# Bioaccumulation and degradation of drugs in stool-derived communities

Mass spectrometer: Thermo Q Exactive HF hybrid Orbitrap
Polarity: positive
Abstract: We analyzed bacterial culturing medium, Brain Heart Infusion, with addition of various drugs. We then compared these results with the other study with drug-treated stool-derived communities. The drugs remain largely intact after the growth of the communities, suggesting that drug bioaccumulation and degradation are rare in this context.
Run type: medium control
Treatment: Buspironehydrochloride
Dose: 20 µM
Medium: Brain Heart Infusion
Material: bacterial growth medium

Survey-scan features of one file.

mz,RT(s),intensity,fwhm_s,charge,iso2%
391.1976,156,1.4e6,2,-,-
102.0553,156,1.1e6,2,-,-
776.3466,156,9.0e5,2,1,-
316.1268,156,7.6e5,2,-,-
447.2599,156,6.3e5,2,2,-
326.1693,156,6.1e5,6,-,-
401.2392,156,5.6e5,3,-,-
88.0761,156,5.2e5,2,-,-
527.3191,156,4.8e5,2,-,-
227.1389,156,4.8e5,2,-,-
174.0874,156,4.7e5,7,-,-
378.1694,156,4.3e5,2,-,-
129.1024,157,3.7e6,2,-,-
488.2512,157,3.0e6,3,1,-
454.2662,157,2.8e6,2,1,-
400.2189,157,1.1e6,6,-,-
148.0426,157,1.1e6,2,-,-
337.1608,157,9.8e5,2,-,-
157.0973,157,9.5e5,2,-,-
368.2295,157,8.9e5,4,-,-
316.1868,157,8.7e5,7,-,-
429.2345,157,6.4e5,2,-,-
184.0717,157,6.3e5,2,-,-
395.2031,157,6.1e5,4,-,-
298.1376,157,5.9e5,5,-,-
419.2439,157,5.8e5,2,-,-
284.1607,157,5.1e5,2,-,-
240.1342,157,4.8e5,2,-,-
375.2239,157,4.6e5,3,-,-
139.0979,157,3.6e5,3,-,-
365.1924,157,3.6e5,3,-,-
283.1269,157,4.0e6,3,1,-
127.0504,157,3.0e6,2,-,-
387.2715,157,2.7e6,2,1,-
603.3137,157,2.4e6,4,1,12
401.2873,157,2.4e6,5,1,-
304.1867,157,2.3e6,2,-,-
385.2197,157,2.2e6,2,1,-
578.2492,157,2.0e6,2,-,-
302.1712,157,1.7e6,3,-,-
118.0654,157,1.6e6,9,-,-
373.2082,157,1.5e6,4,-,-
213.1234,157,1.1e6,5,-,-
447.2445,157,9.1e5,2,-,-
291.1551,157,9.0e5,3,-,-
366.1775,157,9.0e5,2,-,-
594.3246,157,8.6e5,2,-,-
632.3228,157,8.5e5,2,-,-
405.1802,157,7.5e5,2,-,-
776.4258,157,7.2e5,2,2,-
471.2200,157,7.0e5,2,-,-
417.2344,157,6.8e5,5,-,-
435.2452,157,6.6e5,2,-,-
568.2731,157,6.4e5,2,-,-
446.2611,157,6.4e5,2,-,-
288.1191,157,5.4e5,2,-,-
122.0813,157,5.1e5,2,-,-
310.1398,157,5.0e5,3,-,-
210.0761,157,4.6e5,2,-,-
188.1050,157,4.4e5,2,-,-
501.2925,157,4.3e5,2,-,-
148.0605,157,4.2e5,3,-,-
784.9379,157,4.1e5,2,-,-
557.3296,157,3.6e5,2,-,-
590.3035,157,3.5e5,2,-,-
399.2236,157,3.3e5,3,-,-
169.0972,158,4.1e6,2,1,-
351.1764,158,2.6e6,3,-,-
258.1449,158,2.3e6,2,-,-
407.2290,158,2.1e6,2,1,-
763.9134,158,2.1e6,2,2,-
761.4366,158,1.6e6,2,2,-
506.2985,158,1.5e6,3,1,-
336.1588,158,1.4e6,2,-,-
190.1074,158,1.2e6,4,-,-
285.1446,158,1.1e6,4,-,-
477.2194,158,1.1e6,2,-,-
355.1979,158,9.5e5,2,-,-
408.1980,158,9.4e5,3,-,-
409.1823,158,8.8e5,2,-,-
152.0707,158,8.8e5,2,-,-
521.2821,158,7.9e5,1,-,-
65.2854,158,7.8e5,3,-,-
413.2393,158,7.1e5,4,-,-
256.1293,158,7.1e5,2,-,-
471.2562,158,6.6e5,2,-,-
314.1347,158,6.4e5,2,-,-
112.0997,158,6.4e5,2,-,-
65.2865,158,6.3e5,2,-,-
520.2979,158,6.2e5,2,-,-
513.3031,158,6.0e5,2,-,-
505.2150,158,5.3e5,2,-,-
663.3827,158,5.3e5,2,-,-
821.3854,158,5.3e5,2,-,-
484.3244,158,5.3e5,6,-,-
376.1539,158,4.3e5,3,-,-
528.2813,158,4.3e5,3,-,-
435.2716,158,4.1e5,5,-,-
834.4489,158,4.0e5,2,-,-
459.2449,158,3.8e5,3,-,-
262.1419,158,3.6e5,3,-,-
272.1243,158,3.4e5,3,-,-
856.4414,158,4.3e6,2,1,-
277.0854,158,4.2e6,2,-,-
252.1093,158,4.0e6,4,1,-
578.2855,158,3.2e6,2,1,-
312.1112,158,2.6e6,4,1,-
247.1403,158,2.3e6,2,-,-
393.2497,158,8.7e5,2,-,-
878.4237,158,7.8e5,2,-,-
329.1458,158,7.4e5,2,-,-
848.9301,158,5.8e5,3,2,-
273.1446,158,5.6e5,9,-,-
289.1872,158,5.0e5,2,-,-
444.2090,158,4.9e5,2,-,-
600.2672,158,4.5e5,2,-,-
626.8692,158,4.3e5,2,-,-
331.1611,158,4.0e5,3,-,-
498.2923,158,3.7e5,2,-,-
173.1286,158,3.3e5,4,-,-
356.1929,158,3.2e5,2,-,-
279.1375,158,4.4e6,2,-,-
280.0906,158,1.3e6,2,-,-
171.0766,158,7.9e5,3,-,-
341.1821,158,7.1e5,3,-,-
280.1295,158,6.7e5,2,-,-
535.2517,158,5.7e5,3,-,-
265.1217,158,5.6e5,2,-,-
228.0978,158,5.5e5,3,-,-
342.1556,158,4.7e5,2,-,-
241.0819,158,4.6e5,4,-,-
204.0868,158,4.4e5,2,-,-
145.0972,158,4.4e5,2,-,-
171.1129,158,4.2e5,2,-,-
504.2464,159,1.6e6,3,1,-
329.1820,159,1.4e6,6,-,-
239.1503,159,9.9e5,3,-,-
201.1234,159,7.7e5,7,-,-
517.2616,159,4.9e5,2,-,-
237.0904,159,3.1e6,2,-,-
347.1563,159,2.4e6,2,-,-
337.6791,159,2.3e6,2,2,-
130.0500,159,1.5e6,6,-,-
447.2275,159,9.6e5,3,-,-
310.1674,159,9.6e5,5,-,-
194.1651,159,9.5e5,3,-,-
74.9268,159,9.2e5,4,-,-
433.1932,159,9.1e5,3,-,-
216.0980,159,8.7e5,3,-,-
259.1289,159,8.5e5,10,-,-
445.2293,159,8.0e5,4,-,-
147.0764,159,7.6e5,3,-,-
65.0394,159,6.3e5,3,-,-
340.1982,159,5.6e5,4,-,-
507.2120,159,5.4e5,2,-,-
519.3138,159,5.3e5,2,-,-
400.1980,159,5.0e5,2,-,-
355.1611,159,5.0e5,2,-,-
80.0250,159,4.6e5,12,-,-
74.9282,159,4.5e5,3,-,-
556.3094,159,4.4e5,4,-,-
466.2065,159,4.3e5,2,-,-
168.5849,159,3.8e5,2,-,-
130.0864,159,3.4e6,3,-,-
112.0760,159,2.5e6,2,-,-
343.1978,159,2.5e6,10,-,-
158.0813,159,2.0e6,2,-,-
391.2304,159,1.7e6,2,-,-
528.2658,159,1.5e6,2,1,-
350.1381,159,1.4e6,2,-,-
307.1610,159,1.2e6,2,-,-
84.0812,159,1.2e6,5,-,-
104.5818,159,1.0e6,2,-,-
198.0736,159,1.0e6,2,-,-
852.4976,159,1.0e6,2,-,-
254.1863,159,9.5e5,2,-,-
300.1667,159,8.0e5,2,-,-
265.0586,159,7.1e5,2,-,-
805.4210,159,6.6e5,2,-,-
318.1298,159,5.8e5,2,-,-
234.1449,159,5.7e5,2,-,-
500.2716,159,5.6e5,5,-,-
315.1552,159,5.4e5,4,-,-
429.1979,159,5.4e5,3,-,-
114.1027,159,5.3e5,2,-,-
227.1011,159,5.2e5,2,-,-
110.0603,159,5.2e5,4,-,-
129.0549,159,5.1e5,2,-,-
107.0610,159,5.0e5,2,-,-
320.1926,159,4.6e5,2,-,-
65.0405,159,4.6e5,2,-,-
513.3397,159,4.1e5,2,-,-
797.4456,159,4.0e5,2,-,-
540.2302,159,3.9e5,2,-,-
557.2749,159,3.7e5,2,-,-
320.1244,159,3.4e5,2,-,-
331.1976,160,4.1e6,2,1,-
248.1323,160,3.6e6,5,1,-
133.0739,160,2.1e6,2,-,-
264.1014,160,1.7e6,2,-,-
458.2608,160,1.2e6,4,-,-
374.1381,160,1.0e6,2,-,-
531.2773,160,8.9e5,2,-,-
164.0918,160,8.3e5,4,-,-
334.1975,160,7.9e5,2,-,-
252.1806,160,5.8e5,2,-,-
464.2145,160,5.3e5,2,-,-
474.2562,160,5.0e5,12,-,-
269.1245,160,5.0e5,2,-,-
812.4503,160,4.9e5,2,-,-
69.8116,160,4.2e5,2,-,-
421.2295,160,4.0e5,3,-,-
198.0874,160,4.3e6,2,-,-
359.2653,160,4.2e6,3,1,-
279.1011,160,2.3e6,2,-,-
619.3273,160,2.1e6,4,1,-
465.2822,160,1.7e6,3,1,-
401.2033,160,1.7e6,2,-,-
91.0524,160,1.6e6,2,-,-
366.1638,160,1.6e6,2,-,-
262.1285,160,1.5e6,4,-,-
128.0707,160,1.4e6,8,-,-
266.1864,160,1.2e6,2,-,-
314.1711,160,9.0e5,4,-,-
195.1129,160,8.8e5,2,-,-
254.1113,160,8.1e5,2,-,-
377.2030,160,8.1e5,5,-,-
131.0816,160,8.0e5,2,-,-
403.2188,160,7.1e5,9,-,-
433.2293,160,7.0e5,5,-,-
342.2138,160,6.7e5,6,-,-
340.1494,160,6.6e5,6,-,-
412.1828,160,6.2e5,2,-,-
423.2350,160,5.8e5,2,-,-
773.4305,160,5.7e5,2,-,-
590.3029,160,5.6e5,2,-,-
114.0664,160,5.4e5,11,-,-
86.0443,160,4.6e5,3,-,-
255.1452,160,4.5e5,2,-,-
444.3176,160,4.2e5,3,-,-
388.2194,160,4.0e5,5,-,-
86.0459,160,3.9e5,2,-,-
387.1877,160,3.5e5,2,-,-
293.1608,160,3.4e5,5,-,-
306.1659,161,4.3e6,3,1,-
244.1293,161,4.3e6,4,1,-
373.2810,161,3.1e6,4,-,-
527.2464,161,2.8e6,2,-,-
281.1133,161,2.5e6,3,1,-
562.2541,161,1.8e6,2,1,-
230.1137,161,1.3e6,2,-,-
319.1696,161,1.0e6,5,-,-
488.2711,161,9.9e5,2,-,-
499.2880,161,7.1e5,5,-,-
275.1238,161,7.0e5,2,-,-
407.2653,161,6.9e5,3,-,-
318.1851,161,6.2e5,7,-,-
308.1274,161,6.0e5,4,-,-
242.1137,161,5.5e5,2,-,-
615.3342,161,5.1e5,2,-,-
266.1600,161,4.8e5,2,-,-
767.3573,161,4.4e5,2,-,-
300.1556,161,3.3e5,8,-,-
465.2191,161,3.2e5,2,-,-
157.0608,161,1.9e6,2,-,-
546.2765,161,1.5e6,2,-,-
268.1268,161,1.4e6,4,-,-
74.0606,161,1.3e6,2,-,-
388.1353,161,1.1e6,2,-,-
635.2840,161,9.5e5,4,-,-
325.1488,161,8.7e5,2,-,-
527.2820,161,8.5e5,4,-,-
133.0608,161,8.2e5,3,-,-
589.3197,161,7.8e5,2,-,-
491.2828,161,6.8e5,2,-,-
382.2450,161,6.7e5,2,-,-
388.2075,161,5.9e5,5,-,-
291.1551,161,5.1e5,4,-,-
591.3362,161,4.0e5,4,-,-
498.3403,161,4.0e5,3,-,-
497.2720,162,3.9e6,3,1,-
423.1979,162,2.2e6,3,1,-
233.1497,162,1.9e6,3,-,-
118.0613,162,1.7e6,2,-,-
277.1395,162,1.6e6,5,-,-
280.2019,162,1.5e6,3,-,-
271.1289,162,1.2e6,3,-,-
276.1377,162,9.0e5,2,-,-
61.5356,162,5.1e5,3,-,-
425.2509,162,4.3e5,3,-,-
485.2718,162,4.0e5,8,-,-
459.2453,162,4.0e5,2,-,-
411.2235,162,3.8e5,2,-,-
372.1879,162,3.5e5,4,-,-
437.2031,162,4.1e6,3,1,-
290.1710,162,3.4e6,2,-,-
528.2304,162,2.5e6,2,1,-
83.0608,162,2.3e6,2,-,-
374.2033,162,1.3e6,2,-,-
363.1511,162,7.6e5,2,-,-
67.2894,162,7.2e5,2,-,-
530.2949,162,7.2e5,2,-,-
462.2563,162,7.1e5,2,-,-
472.2401,162,6.5e5,10,-,-
199.1077,162,5.8e5,3,-,-
67.2906,162,5.4e5,2,-,-
508.2394,162,5.4e5,6,-,-
130.0630,162,4.9e5,2,-,-
210.0431,162,4.1e5,2,-,-
614.8401,162,3.3e5,2,-,-
214.1186,162,2.3e6,2,-,-
328.1979,162,8.2e5,2,-,-
418.2293,162,7.5e5,2,-,-
492.2663,162,6.7e5,3,-,-
215.1025,162,6.5e5,2,-,-
892.4456,162,6.1e5,3,-,-
270.1580,162,5.8e5,3,-,-
206.1023,162,5.6e5,3,-,-
565.2615,162,5.5e5,4,-,-
336.1792,162,5.3e5,2,-,-
636.2878,162,5.2e5,2,-,-
563.3030,162,5.2e5,2,-,-
385.2081,162,5.1e5,4,-,-
360.1878,162,5.0e5,3,-,-
432.2453,162,4.9e5,7,-,-
671.3507,162,4.8e5,2,-,-
391.2186,162,4.6e5,3,-,-
251.1140,162,4.6e5,4,-,-
367.1974,162,4.5e5,2,-,-
399.2236,162,4.2e5,2,-,-
336.1584,162,3.7e5,4,-,-
61.7816,162,3.3e5,4,-,-
315.1661,163,3.4e6,2,1,-
466.2274,163,3.0e6,3,1,-
755.3935,163,3.0e6,3,1,-
278.1166,163,1.6e6,2,-,-
84.0448,163,1.2e6,3,-,-
373.2558,163,1.0e6,2,-,-
121.0627,163,9.4e5,2,-,-
646.3408,163,9.2e5,3,-,-
665.3144,163,9.0e5,2,-,-
506.2348,163,8.6e5,3,-,-
244.1656,163,7.8e5,2,-,-
460.2400,163,7.4e5,4,-,-
529.2980,163,7.0e5,3,-,-
415.2188,163,6.4e5,5,-,-
425.1069,163,5.3e5,2,-,-
451.2643,163,4.7e5,4,-,-
148.0605,163,4.3e5,2,-,-
504.2661,163,3.7e5,4,-,-
330.1660,163,3.5e5,4,-,-
337.1998,163,3.4e5,2,-,-
371.1924,163,3.4e5,2,-,-
348.1766,163,4.0e6,4,1,-
184.0717,163,2.6e6,2,-,-
456.3182,163,2.4e6,4,1,-
431.2135,163,1.9e6,7,-,-
311.1236,163,1.7e6,2,-,-
333.1767,163,1.7e6,6,-,-
359.1924,163,1.5e6,2,-,-
381.1870,163,1.5e6,4,-,-
337.1607,163,1.4e6,3,-,-
288.1554,163,1.2e6,2,-,-
545.2362,163,1.1e6,2,-,-
513.3395,163,9.5e5,2,-,-
297.1082,163,9.1e5,2,-,-
421.2554,163,8.8e5,2,-,-
419.2137,163,7.9e5,3,-,-
879.4580,163,7.3e5,2,-,-
296.1242,163,7.2e5,2,-,-
419.2430,163,6.5e5,4,-,-
227.1390,163,6.3e5,4,-,-
393.1782,163,6.3e5,2,1,-
272.1242,163,6.1e5,2,-,-
260.1243,163,6.0e5,3,-,-
404.2141,163,5.8e5,8,-,-
369.1761,163,5.5e5,2,-,-
158.1176,163,5.1e5,17,-,-
143.0816,163,5.0e5,2,-,-
606.2984,163,4.9e5,2,-,-
382.1607,163,4.8e5,4,-,-
586.3199,163,4.3e5,3,-,-
259.1408,163,4.0e5,2,-,-
174.0876,163,4.0e5,3,-,-
407.2140,163,3.8e5,2,-,-
672.3564,163,3.7e5,3,-,-
558.2904,163,3.7e5,4,-,-
571.3086,163,2.2e6,2,-,-
301.1505,163,1.8e6,3,-,-
95.0607,163,1.7e6,3,-,-
134.0812,163,1.4e6,2,-,-
662.3256,163,1.4e6,4,1,-
422.2133,163,1.3e6,3,1,-
152.0567,163,7.5e5,2,-,-
413.2031,163,7.2e5,2,-,-
409.2192,163,7.0e5,2,-,-
290.1347,163,6.9e5,2,-,-
327.1664,163,6.7e5,5,-,-
835.4177,163,6.2e5,2,-,-
609.2276,163,5.3e5,2,-,-
